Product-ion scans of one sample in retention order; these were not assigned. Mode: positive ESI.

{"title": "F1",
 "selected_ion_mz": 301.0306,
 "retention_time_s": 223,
 "ms2": [[84.041, 8], [92.002, 5], [113.004, 100], [114.012, 15], [139.043, 5], [207.905, 5], [242.067, 5], [257.022, 5], [278.847, 6], [299.016, 9]]}

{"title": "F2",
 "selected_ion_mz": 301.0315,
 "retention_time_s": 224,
 "ms2": [[84.916, 5], [113.003, 100], [170.904, 5], [178.981, 5], [200.921, 5], [239.988, 5], [249.764, 5], [265.026, 5], [299.010, 39], [299.055, 5]]}

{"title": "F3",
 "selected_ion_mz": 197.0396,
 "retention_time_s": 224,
 "ms2": [[98.008, 13], [120.024, 3], [122.027, 3], [138.970, 3], [154.001, 7], [163.988, 5], [169.057, 10], [169.085, 10], [178.979, 3], [197.040, 100]]}

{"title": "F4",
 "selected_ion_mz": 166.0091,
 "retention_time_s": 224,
 "ms2": [[84.915, 26], [93.981, 9], [102.916, 9], [120.023, 100], [121.027, 12], [125.926, 9], [131.133, 13], [139.010, 12], [139.060, 14], [166.012, 41]]}

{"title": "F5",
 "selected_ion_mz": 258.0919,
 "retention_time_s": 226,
 "ms2": [[86.050, 62], [102.916, 9], [127.053, 26], [132.039, 100], [148.942, 11], [153.981, 11], [157.031, 11], [197.041, 10], [212.108, 10], [216.987, 11]]}

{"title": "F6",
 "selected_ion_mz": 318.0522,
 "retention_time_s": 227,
 "ms2": [[86.056, 14], [113.005, 100], [130.985, 15], [144.992, 11], [196.916, 11], [206.966, 14], [270.976, 13], [275.870, 14], [298.032, 12], [316.034, 13]]}

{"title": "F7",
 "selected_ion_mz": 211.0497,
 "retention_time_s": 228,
 "ms2": [[86.051, 10], [98.013, 10], [114.038, 5], [147.875, 4], [166.042, 4], [183.065, 6], [184.876, 4], [201.944, 4], [206.962, 4], [211.048, 100]]}

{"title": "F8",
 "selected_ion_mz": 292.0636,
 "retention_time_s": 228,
 "ms2": [[120.023, 100], [127.051, 8], [166.011, 98], [167.013, 14]]}

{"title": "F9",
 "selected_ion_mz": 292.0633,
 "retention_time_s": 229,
 "ms2": [[120.023, 100], [121.026, 6], [127.050, 4], [166.010, 81], [167.013, 11]]}

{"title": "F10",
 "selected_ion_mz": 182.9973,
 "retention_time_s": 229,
 "ms2": [[104.981, 100], [105.986, 7], [116.012, 11], [137.984, 9], [146.973, 18], [147.893, 10], [158.991, 9], [161.940, 7], [164.931, 7], [182.998, 77]]}

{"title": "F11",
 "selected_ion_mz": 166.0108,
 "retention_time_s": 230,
 "ms2": [[84.918, 5], [120.024, 100], [121.028, 10], [130.982, 5], [166.009, 27]]}

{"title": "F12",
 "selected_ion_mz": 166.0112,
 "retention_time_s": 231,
 "ms2": [[84.915, 17], [103.004, 5], [120.024, 100], [121.026, 5], [148.990, 4], [166.010, 23]]}

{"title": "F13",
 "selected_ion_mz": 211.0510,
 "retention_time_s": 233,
 "ms2": [[86.051, 13], [98.020, 3], [114.039, 5], [128.964, 3], [138.063, 4], [154.002, 5], [161.928, 3], [166.050, 3], [183.070, 5], [211.052, 100]]}

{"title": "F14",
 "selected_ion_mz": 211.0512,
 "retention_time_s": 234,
 "ms2": [[86.051, 9], [114.032, 3], [127.031, 2], [138.064, 5], [154.995, 3], [155.080, 2], [178.051, 3], [183.066, 13], [189.004, 5], [211.051, 100]]}

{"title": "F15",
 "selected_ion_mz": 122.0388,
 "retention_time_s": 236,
 "ms2": [[79.012, 13], [103.005, 7], [105.019, 100], [122.039, 22]]}

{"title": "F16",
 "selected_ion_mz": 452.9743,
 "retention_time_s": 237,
 "ms2": [[80.905, 7], [166.972, 10], [191.972, 8], [240.914, 10], [245.003, 8], [303.939, 9], [350.953, 9], [354.867, 8], [413.909, 7], [452.975, 100]]}

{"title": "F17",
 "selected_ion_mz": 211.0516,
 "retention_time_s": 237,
 "ms2": [[86.054, 16], [98.013, 12], [110.023, 6], [123.056, 4], [127.928, 5], [137.003, 5], [138.063, 11], [146.914, 4], [183.069, 14], [211.053, 100]]}

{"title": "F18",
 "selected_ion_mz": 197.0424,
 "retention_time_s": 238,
 "ms2": [[111.064, 11], [121.970, 8], [124.052, 11], [148.992, 7], [155.923, 7], [168.001, 13], [169.063, 14], [170.065, 9], [175.989, 8], [197.043, 100]]}

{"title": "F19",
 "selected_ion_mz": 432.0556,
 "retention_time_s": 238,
 "ms2": [[91.009, 9], [107.034, 16], [119.029, 100], [120.031, 13], [128.994, 10], [133.002, 8], [135.018, 51], [147.003, 8], [281.019, 15], [415.040, 12]]}

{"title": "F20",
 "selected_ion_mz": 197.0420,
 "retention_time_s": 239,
 "ms2": [[98.004, 5], [137.007, 7], [141.073, 6], [145.005, 6], [148.946, 7], [151.042, 9], [152.999, 12], [154.005, 6], [169.056, 5], [197.043, 100]]}

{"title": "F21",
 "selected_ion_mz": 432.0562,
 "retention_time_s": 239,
 "ms2": [[93.016, 10], [107.031, 11], [119.030, 100], [135.019, 75], [192.801, 11], [260.972, 10], [289.995, 13], [323.974, 12], [347.921, 11], [415.034, 21]]}

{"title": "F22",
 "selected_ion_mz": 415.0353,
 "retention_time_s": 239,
 "ms2": [[119.029, 100], [120.033, 20], [133.000, 5], [135.018, 16]]}

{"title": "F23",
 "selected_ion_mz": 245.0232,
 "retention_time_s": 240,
 "ms2": [[81.984, 14], [134.924, 14], [154.003, 18], [159.045, 15], [172.034, 12], [181.020, 12], [202.940, 12], [217.035, 17], [223.997, 13], [245.022, 100]]}

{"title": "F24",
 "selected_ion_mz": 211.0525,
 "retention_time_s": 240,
 "ms2": [[84.918, 6], [86.053, 24], [98.012, 7], [114.035, 7], [138.066, 9], [139.936, 4], [141.953, 4], [161.938, 4], [183.079, 11], [211.055, 100]]}

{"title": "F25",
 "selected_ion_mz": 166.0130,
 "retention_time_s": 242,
 "ms2": [[84.916, 14], [120.025, 100], [121.027, 7], [148.993, 7], [166.013, 37]]}

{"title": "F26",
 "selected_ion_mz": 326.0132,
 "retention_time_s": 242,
 "ms2": [[139.986, 28], [166.999, 28], [184.989, 88], [185.993, 21], [212.978, 27], [277.029, 21], [280.027, 77], [281.031, 22], [310.001, 23], [326.012, 100]]}

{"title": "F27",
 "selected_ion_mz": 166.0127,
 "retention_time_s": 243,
 "ms2": [[84.917, 10], [95.051, 6], [103.004, 13], [120.025, 100], [121.024, 12], [130.986, 8], [139.058, 7], [143.932, 14], [148.993, 9], [166.014, 33]]}

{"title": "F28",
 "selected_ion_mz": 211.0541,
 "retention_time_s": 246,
 "ms2": [[86.053, 16], [98.010, 13], [111.038, 5], [125.928, 5], [130.946, 4], [138.066, 9], [154.006, 11], [155.011, 4], [183.063, 3], [211.053, 100]]}

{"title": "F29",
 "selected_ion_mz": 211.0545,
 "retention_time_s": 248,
 "ms2": [[86.054, 14], [98.013, 17], [114.039, 10], [138.038, 5], [143.930, 5], [145.960, 5], [154.005, 9], [155.002, 5], [161.934, 5], [211.054, 100]]}

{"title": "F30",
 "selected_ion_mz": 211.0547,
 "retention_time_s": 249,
 "ms2": [[86.054, 26], [87.054, 3], [98.009, 6], [99.018, 5], [114.039, 3], [129.880, 3], [138.057, 5], [183.076, 8], [185.043, 5], [211.054, 100]]}

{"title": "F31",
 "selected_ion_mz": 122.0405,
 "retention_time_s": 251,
 "ms2": [[103.006, 8], [105.020, 100], [106.022, 10], [122.041, 15]]}

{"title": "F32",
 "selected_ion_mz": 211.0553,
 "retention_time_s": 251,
 "ms2": [[86.053, 16], [87.060, 3], [98.013, 8], [133.027, 2], [154.003, 7], [156.947, 2], [183.072, 5], [186.922, 3], [187.945, 3], [211.055, 100]]}

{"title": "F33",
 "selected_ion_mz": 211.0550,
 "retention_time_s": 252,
 "ms2": [[86.053, 27], [98.012, 4], [150.064, 5], [153.003, 5], [154.008, 13], [166.051, 5], [167.009, 4], [168.008, 4], [183.071, 4], [211.056, 100]]}

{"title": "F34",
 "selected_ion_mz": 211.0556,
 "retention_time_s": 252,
 "ms2": [[86.051, 20], [98.013, 4], [111.033, 5], [114.040, 15], [154.007, 17], [154.897, 5], [155.089, 6], [183.069, 12], [209.033, 4], [211.055, 100]]}

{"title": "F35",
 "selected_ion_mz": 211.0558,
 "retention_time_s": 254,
 "ms2": [[86.053, 34], [114.038, 8], [122.017, 5], [154.008, 8], [155.011, 8], [176.988, 6], [182.939, 4], [183.075, 15], [209.036, 5], [211.056, 100]]}

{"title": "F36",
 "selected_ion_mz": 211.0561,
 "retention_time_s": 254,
 "ms2": [[86.057, 12], [101.939, 6], [114.041, 9], [138.065, 13], [148.940, 6], [154.005, 6], [181.999, 9], [183.073, 8], [192.024, 6], [211.056, 100]]}

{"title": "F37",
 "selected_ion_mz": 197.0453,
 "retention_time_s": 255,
 "ms2": [[91.014, 12], [95.044, 4], [98.014, 9], [154.005, 9], [169.064, 12], [173.011, 6], [173.062, 11], [188.899, 4], [194.958, 8], [197.046, 100]]}

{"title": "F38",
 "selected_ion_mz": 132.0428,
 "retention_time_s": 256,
 "ms2": [[85.941, 7], [86.054, 100], [86.117, 5], [87.056, 8], [105.967, 14], [109.992, 8], [116.009, 7], [119.970, 11], [132.043, 48]]}

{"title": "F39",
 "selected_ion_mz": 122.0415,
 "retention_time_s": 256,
 "ms2": [[79.013, 19], [87.978, 5], [105.021, 100], [106.023, 8], [122.041, 51]]}

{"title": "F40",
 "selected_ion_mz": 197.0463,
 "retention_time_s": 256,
 "ms2": [[84.044, 7], [98.014, 4], [99.013, 8], [112.029, 10], [123.945, 6], [141.073, 11], [145.015, 6], [154.008, 14], [191.067, 7], [197.048, 100]]}

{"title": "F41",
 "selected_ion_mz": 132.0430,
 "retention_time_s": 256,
 "ms2": [[86.053, 100], [87.055, 5], [90.860, 7], [108.880, 12], [109.968, 10], [116.009, 6], [132.042, 31]]}

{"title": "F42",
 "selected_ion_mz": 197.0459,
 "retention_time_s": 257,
 "ms2": [[98.009, 8], [100.029, 9], [124.059, 13], [137.005, 7], [140.988, 7], [150.926, 9], [151.036, 8], [155.012, 10], [180.022, 6], [197.045, 100]]}

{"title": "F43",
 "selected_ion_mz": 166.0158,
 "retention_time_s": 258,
 "ms2": [[84.921, 9], [106.999, 6], [120.027, 100], [130.946, 6], [130.990, 6], [139.064, 7], [140.063, 7], [148.997, 11], [150.001, 6], [166.017, 18]]}

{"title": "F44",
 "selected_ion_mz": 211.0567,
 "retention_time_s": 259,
 "ms2": [[86.053, 15], [98.013, 12], [114.037, 7], [136.866, 6], [138.066, 6], [139.068, 7], [148.913, 5], [154.008, 8], [183.073, 13], [211.056, 100]]}

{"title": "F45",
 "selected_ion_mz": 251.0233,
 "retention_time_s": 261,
 "ms2": [[114.913, 11], [154.922, 13], [204.947, 11], [210.874, 15], [211.052, 9], [221.063, 13], [228.956, 10], [246.946, 16], [249.022, 10], [251.023, 100]]}

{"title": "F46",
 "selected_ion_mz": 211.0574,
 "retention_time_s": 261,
 "ms2": [[85.000, 4], [86.055, 11], [137.030, 5], [138.069, 6], [165.037, 6], [166.062, 5], [169.027, 4], [183.038, 6], [183.073, 13], [211.057, 100]]}

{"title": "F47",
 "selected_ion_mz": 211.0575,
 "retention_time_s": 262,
 "ms2": [[86.016, 6], [86.054, 21], [98.017, 7], [115.044, 4], [142.023, 5], [154.006, 13], [155.086, 6], [183.082, 4], [185.218, 5], [211.056, 100]]}

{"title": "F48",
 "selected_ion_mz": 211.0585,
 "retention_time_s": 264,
 "ms2": [[86.056, 26], [98.014, 6], [114.038, 4], [138.030, 4], [166.051, 4], [170.916, 5], [183.067, 6], [196.048, 4], [207.948, 5], [211.057, 100]]}

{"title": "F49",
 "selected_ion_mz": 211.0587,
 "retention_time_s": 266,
 "ms2": [[85.063, 5], [86.057, 7], [98.014, 7], [114.026, 5], [138.072, 17], [141.010, 4], [155.090, 4], [183.074, 9], [193.017, 6], [211.059, 100]]}

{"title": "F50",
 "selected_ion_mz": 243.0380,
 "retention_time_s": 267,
 "ms2": [[98.016, 10], [120.026, 20], [133.018, 10], [149.071, 9], [151.945, 10], [165.931, 12], [188.033, 9], [196.934, 9], [198.087, 10], [243.040, 100]]}

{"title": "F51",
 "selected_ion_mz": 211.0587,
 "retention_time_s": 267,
 "ms2": [[84.914, 11], [86.056, 22], [98.017, 7], [138.068, 6], [139.073, 5], [154.010, 6], [166.055, 5], [168.071, 8], [183.076, 8], [211.058, 100]]}

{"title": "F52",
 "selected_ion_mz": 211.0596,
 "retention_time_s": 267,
 "ms2": [[86.055, 16], [101.014, 8], [114.038, 6], [125.929, 9], [138.065, 16], [169.876, 6], [182.843, 9], [183.070, 6], [208.964, 7], [211.060, 100]]}

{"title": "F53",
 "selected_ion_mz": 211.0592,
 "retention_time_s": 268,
 "ms2": [[86.054, 10], [96.037, 5], [98.016, 6], [136.938, 5], [148.931, 5], [153.098, 4], [156.094, 4], [164.080, 5], [189.009, 5], [211.059, 100]]}

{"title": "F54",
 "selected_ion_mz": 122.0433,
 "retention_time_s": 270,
 "ms2": [[104.011, 4], [105.002, 9], [105.023, 100], [106.026, 11], [122.043, 27]]}

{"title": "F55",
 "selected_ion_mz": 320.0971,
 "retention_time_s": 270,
 "ms2": [[120.029, 85], [155.079, 11], [166.018, 100], [167.020, 13]]}

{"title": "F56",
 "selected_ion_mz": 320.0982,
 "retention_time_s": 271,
 "ms2": [[86.056, 5], [116.021, 4], [120.030, 87], [121.031, 11], [149.000, 6], [155.078, 5], [166.019, 100], [167.015, 6], [259.942, 5]]}

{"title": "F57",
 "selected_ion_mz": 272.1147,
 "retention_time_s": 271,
 "ms2": [[90.011, 100], [95.047, 13], [133.011, 10], [157.032, 10], [164.078, 11], [172.943, 9], [183.092, 12], [211.060, 14], [214.928, 9], [257.134, 10]]}

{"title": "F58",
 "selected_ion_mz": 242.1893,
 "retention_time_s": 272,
 "ms2": [[85.060, 11], [98.015, 1], [99.073, 1], [147.013, 1], [164.022, 1], [169.030, 1], [178.977, 1], [184.929, 1], [240.194, 1], [242.189, 100]]}

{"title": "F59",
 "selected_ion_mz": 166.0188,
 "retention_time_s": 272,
 "ms2": [[84.921, 12], [103.007, 4], [120.029, 100], [121.030, 18], [130.995, 5], [166.016, 21]]}

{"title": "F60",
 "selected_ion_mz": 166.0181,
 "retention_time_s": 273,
 "ms2": [[84.919, 5], [103.003, 5], [107.001, 8], [120.029, 100], [121.031, 10], [166.019, 11]]}

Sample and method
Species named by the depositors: Homo sapiens
Acquired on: maXis
Medium: tryptic soy broth
Method: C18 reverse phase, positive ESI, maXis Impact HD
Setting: aerobic
Extract: SPE, 100% methanol elution
Strain: Lactobacillus gasseri SV-16A-US
Material: culture supernatant
Title: HMP cultures full set
